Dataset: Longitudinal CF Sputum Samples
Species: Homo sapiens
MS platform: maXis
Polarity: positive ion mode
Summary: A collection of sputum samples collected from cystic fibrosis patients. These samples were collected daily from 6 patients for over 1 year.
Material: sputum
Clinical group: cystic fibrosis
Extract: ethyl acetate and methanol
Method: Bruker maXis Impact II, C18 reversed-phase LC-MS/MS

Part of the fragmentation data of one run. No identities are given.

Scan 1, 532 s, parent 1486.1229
184.0730/13.6 734.5696/31.7 735.5736/17.8 758.5622/20.4 759.5707/15.4 760.5853/100.0 761.5898/31.4 762.5908/11.1 784.5797/14.5 786.6011/22.2

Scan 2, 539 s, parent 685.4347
109.0597/3.2 120.0822/3.7 162.9530/3.8 194.0567/3.8 297.1566/3.3 339.2903/10.9 341.1548/3.1 423.3157/3.7 440.2163/4.2 685.4361/100.0

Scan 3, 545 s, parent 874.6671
146.9831/3.9 184.0726/100.0 185.0778/5.2 813.5746/3.5 815.5876/5.6 817.5984/3.6 818.6130/2.4 819.6212/2.4 872.6619/4.2 874.6645/10.2

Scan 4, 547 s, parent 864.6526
124.9990/12.3 146.9856/13.4 184.0735/100.0 603.5286/48.2 604.5360/16.7 605.5337/10.5 606.5624/9.0 861.6320/8.6 862.6337/9.7 864.6580/15.9

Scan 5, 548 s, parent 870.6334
86.0969/3.9 123.1166/2.5 155.1055/2.4 184.0725/100.0 185.0762/3.6 689.5873/3.3 811.5621/3.6 813.5739/12.7 814.5918/3.7 815.5871/4.4

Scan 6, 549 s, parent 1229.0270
184.0754/59.7 735.5663/13.2 758.5683/20.9 760.5840/100.0 761.5854/33.3 762.5757/16.4 772.6042/15.9 782.5734/21.3 783.5449/12.2 786.6035/11.8

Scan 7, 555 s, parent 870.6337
184.0717/100.0 185.0773/7.3 339.2897/4.1 690.5840/3.7 807.5629/3.1 813.5791/15.3 814.5848/4.9 815.5754/3.2 850.6670/4.7 870.6418/5.2

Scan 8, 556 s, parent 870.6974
125.0015/5.7 146.9810/3.6 184.0728/100.0 184.1339/3.6 407.1950/3.2 810.5519/4.3 811.5946/3.5 813.5738/10.2 814.5862/4.8 868.6735/4.4

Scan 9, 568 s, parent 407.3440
104.1064/7.8 137.1372/7.4 179.1738/11.9 184.0724/100.0 195.0643/8.3 264.2650/48.7 265.2702/12.3 293.1405/9.9 293.1735/7.7 405.2334/8.1

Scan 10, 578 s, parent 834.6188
146.9820/6.4 184.0723/100.0 185.0759/9.2 361.2756/6.6 649.5127/6.0 775.5219/4.8 776.5896/6.1 777.5421/5.7 831.6987/6.4 832.5786/9.9

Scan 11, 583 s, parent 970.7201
264.2685/69.6 282.2805/13.7 610.5918/20.7 628.5988/100.0 629.6032/32.1 630.6168/94.6 631.6156/24.4 952.7039/19.9 953.7031/22.1 954.7278/20.3

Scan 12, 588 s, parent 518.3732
122.0632/8.1 123.0431/8.3 184.0674/14.0 249.0663/8.0 305.1295/46.8 361.1909/100.0 362.1952/27.2 417.2524/18.4 418.2578/18.7 473.3240/10.3
